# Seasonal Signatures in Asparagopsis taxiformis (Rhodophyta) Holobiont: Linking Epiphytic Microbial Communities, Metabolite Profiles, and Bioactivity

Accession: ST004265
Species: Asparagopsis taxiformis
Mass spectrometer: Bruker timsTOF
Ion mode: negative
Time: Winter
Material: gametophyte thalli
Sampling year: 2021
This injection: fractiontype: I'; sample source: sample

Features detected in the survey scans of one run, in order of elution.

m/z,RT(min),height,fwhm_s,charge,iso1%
339.2361,9.85,1.2e3,15,-,-
471.2729,9.85,1.2e3,13,-,-
237.9159,9.91,1.8e3,47,-,-
577.4471,9.98,2.5e3,42,-,-
693.4744,9.98,2.3e3,25,-,-
176.9496,9.98,1.2e3,30,-,-
555.2672,10.01,2.7e3,119,-,-
561.4398,10.01,1.8e3,11,-,-
935.5960,10.01,1.6e3,9,-,-
741.5168,10.04,2.0e3,9,-,-
925.5649,10.07,2.1e3,13,-,-
818.3076,10.10,2.8e3,32,-,-
644.5109,10.10,2.0e3,11,-,-
776.5450,10.13,2.2e3,9,-,-
326.2701,10.13,2.0e3,11,-,-
453.3945,10.13,1.8e3,40,-,-
648.2483,10.13,1.7e3,11,-,-
457.2585,10.13,1.6e3,32,-,-
488.2587,10.13,1.5e3,9,-,-
622.4670,10.13,1.5e3,19,-,-
630.4943,10.13,1.5e3,9,-,-
221.1546,10.16,1.8e3,102,-,-
525.4633,10.16,1.7e3,11,-,-
214.8354,10.20,1.9e3,19,-,-
599.4677,10.20,1.8e3,13,-,-
517.2624,10.20,1.4e3,23,-,-
584.4894,10.23,2.2e3,19,-,-
365.3427,10.23,1.8e3,13,-,-
689.3169,10.32,1.6e3,15,-,-
796.5229,10.32,1.4e3,8,-,-
378.2962,10.32,1.4e3,40,-,-
536.2949,10.32,1.3e3,9,-,-
345.0157,10.32,1.3e3,8,-,-
759.5086,10.32,1.2e3,8,-,-
367.2623,10.35,2.9e3,58,-,-
517.2843,10.35,2.7e3,72,-,-
199.1705,10.35,2.6e3,118,-,-
641.3062,10.35,1.8e3,15,-,-
218.8312,10.35,1.7e3,58,-,-
277.1822,10.35,1.2e3,19,-,-
313.1142,10.35,1.1e3,19,-,-
669.4956,10.38,2.1e3,9,-,-
809.5411,10.38,2.0e3,17,-,-
916.6025,10.38,1.8e3,11,-,-
785.4962,10.38,1.4e3,8,-,-
236.1054,10.38,1.4e3,25,-,-
603.4428,10.45,1.6e3,8,-,-
585.5297,10.45,1.2e3,15,-,-
216.8330,10.48,2.9e3,101,-,-
975.6253,10.48,2.2e3,9,-,-
951.5804,10.48,2.2e3,11,-,-
489.3810,10.48,1.5e3,38,-,-
171.1029,10.48,1.5e3,66,-,-
523.3924,10.54,2.6e3,113,-,-
1002.3501,10.54,1.9e3,34,-,-
214.8351,10.54,1.4e3,15,-,-
835.5570,10.54,1.3e3,9,-,-
564.4632,10.57,1.6e3,8,-,-
276.8753,10.57,1.6e3,32,-,-
347.2985,10.57,1.6e3,21,-,-
487.2689,10.61,2.5e3,90,-,-
131.9446,10.61,1.8e3,13,-,-
710.2638,10.64,2.3e3,23,-,-
345.2838,10.64,2.2e3,49,-,-
750.3045,10.64,2.1e3,11,-,-
703.4585,10.64,1.8e3,55,-,-
749.5412,10.64,1.6e3,9,-,-
726.2604,10.67,2.4e3,11,-,-
451.3793,10.67,2.4e3,19,-,-
732.3299,10.67,2.3e3,19,-,-
365.2846,10.67,2.2e3,17,-,-
1026.3943,10.67,1.9e3,15,-,-
695.4735,10.67,1.7e3,17,-,-
129.0558,10.67,1.6e3,48,-,-
549.4235,10.70,2.4e3,66,-,-
585.4012,10.70,2.3e3,8,-,-
121.0296,10.70,2.2e3,59,-,-
198.8977,10.70,2.1e3,34,-,-
763.5761,10.70,2.0e3,60,-,-
502.4194,10.70,2.0e3,63,-,-
171.1392,10.70,1.5e3,30,-,-
702.8824,10.70,1.5e3,23,3,110
736.5294,10.70,1.3e3,17,-,-
731.4369,10.73,2.5e3,50,-,-
582.3588,10.73,2.1e3,89,-,-
779.5738,10.73,2.0e3,51,-,-
601.3556,10.73,1.9e3,59,-,-
691.5216,10.73,1.6e3,58,-,-
702.9916,10.73,1.6e3,24,3,96
703.0220,10.73,1.3e3,15,-,-
719.6765,10.76,2.9e3,13,3,75
804.5000,10.76,2.7e3,40,1,50
718.9680,10.76,2.7e3,13,-,-
718.7602,10.76,2.6e3,7,-,-
765.5566,10.76,2.5e3,30,-,-
669.6051,10.76,2.3e3,54,-,-
850.5057,10.76,2.2e3,41,-,-
124.9915,10.76,2.2e3,69,-,-
705.4746,10.76,2.2e3,54,-,-
410.2660,10.76,2.0e3,48,-,-
667.4727,10.76,1.9e3,15,-,-
703.1179,10.76,1.9e3,23,-,-
718.4808,10.76,1.8e3,11,3,123
421.2812,10.76,1.8e3,121,-,-
174.0775,10.76,1.8e3,43,-,-
704.9986,10.76,1.7e3,11,2,117
704.8430,10.76,1.7e3,9,-,-
480.3076,10.76,1.7e3,43,-,-
705.0964,10.76,1.7e3,7,-,-
359.2625,10.76,1.6e3,63,-,-
733.4354,10.76,1.6e3,28,-,-
487.3656,10.76,1.6e3,60,-,-
539.3916,10.76,1.6e3,45,-,-
339.2365,10.76,1.5e3,68,-,-
671.3501,10.76,1.5e3,11,-,-
703.4933,10.76,1.4e3,15,-,-
719.2111,10.79,2.9e3,15,-,-
425.1856,10.79,2.9e3,51,-,-
718.6998,10.79,2.8e3,11,3,90
719.1311,10.79,2.7e3,15,-,-
719.7450,10.79,2.6e3,15,3,78
718.8562,10.79,2.6e3,11,-,-
719.7214,10.79,2.6e3,7,-,-
779.5173,10.79,2.6e3,26,-,-
718.6533,10.79,2.5e3,15,3,97
1173.7600,10.79,2.5e3,11,1,81
718.7235,10.79,2.5e3,11,3,101
696.6147,10.79,2.3e3,13,-,-
719.9840,10.79,2.2e3,11,-,-
569.2828,10.79,2.2e3,54,-,-
719.7829,10.79,2.2e3,11,-,-
661.5792,10.79,2.2e3,39,-,-
645.5139,10.79,2.1e3,80,-,-
755.4272,10.79,1.7e3,36,-,-
611.4533,10.79,1.6e3,15,-,-
704.9043,10.79,1.5e3,11,-,-
313.1134,10.79,1.5e3,21,-,-
671.2971,10.79,1.5e3,33,-,-
840.4781,10.82,2.7e3,36,-,-
320.9987,10.82,2.4e3,11,-,-
531.3731,10.82,2.4e3,67,-,-
719.1651,10.82,2.4e3,15,-,-
719.8150,10.82,2.2e3,13,-,-
493.3910,10.82,1.6e3,32,-,-
419.3014,10.82,1.5e3,39,-,-
714.6250,10.86,2.6e3,30,-,-
647.3065,10.86,2.4e3,71,-,-
455.2715,10.86,2.3e3,76,-,-
221.1548,10.86,1.7e3,34,-,-
357.2469,10.86,1.7e3,75,-,-
657.3356,10.86,1.6e3,30,-,-
599.3693,10.86,1.5e3,17,-,-
563.4674,10.86,1.3e3,9,-,-
591.3372,10.89,2.5e3,79,-,-
846.6377,10.89,2.4e3,47,1,64
625.3996,10.89,2.1e3,49,-,-
538.3963,10.89,1.5e3,59,-,-
179.0384,10.89,1.5e3,19,-,-
606.4489,10.89,1.5e3,44,-,-
737.5622,10.89,1.5e3,28,-,-
308.1977,10.89,1.5e3,23,-,-
773.6339,10.92,2.3e3,58,-,-
739.4708,10.92,1.7e3,28,-,-
666.3044,10.92,1.6e3,13,-,-
163.0434,10.92,1.4e3,31,-,-
452.0174,10.95,2.7e3,8,-,-
284.2616,10.95,2.3e3,35,-,-
683.3370,10.95,2.1e3,8,-,-
487.4012,10.95,1.3e3,20,-,-
114.9494,11.01,2.5e3,32,-,-
671.3484,11.01,1.2e3,11,-,-
702.3770,11.01,1.2e3,9,-,-
611.3856,11.04,2.8e3,18,-,-
311.1174,11.04,2.5e3,96,-,-
688.4881,11.04,1.9e3,17,2,57
187.8770,11.04,1.6e3,18,-,-
277.1825,11.04,1.4e3,19,-,-
702.4609,11.04,1.3e3,11,-,-
842.4871,11.04,1.3e3,20,-,-
725.4526,11.04,1.3e3,11,-,-
688.9632,11.04,1.2e3,16,-,-
791.5418,11.08,2.4e3,47,-,-
709.4903,11.08,2.2e3,28,-,-
433.2635,11.08,2.1e3,78,-,-
288.7788,11.08,2.1e3,42,-,-
997.4300,11.08,1.8e3,7,-,-
681.4871,11.08,1.6e3,22,-,-
339.1999,11.08,1.5e3,14,-,-
297.2438,11.08,1.4e3,21,-,-
341.1746,11.08,1.3e3,20,-,-
469.2304,11.08,1.2e3,17,-,-
689.0969,11.08,1.2e3,11,-,-
565.4451,11.11,2.9e3,17,1,49
239.0940,11.11,2.7e3,56,-,-
320.9986,11.11,2.3e3,12,-,-
196.8429,11.11,2.2e3,55,-,-
144.9648,11.11,2.1e3,223,-,-
294.1803,11.11,1.6e3,24,-,-
780.5208,11.11,1.3e3,10,-,-
689.0243,11.11,1.2e3,20,3,94
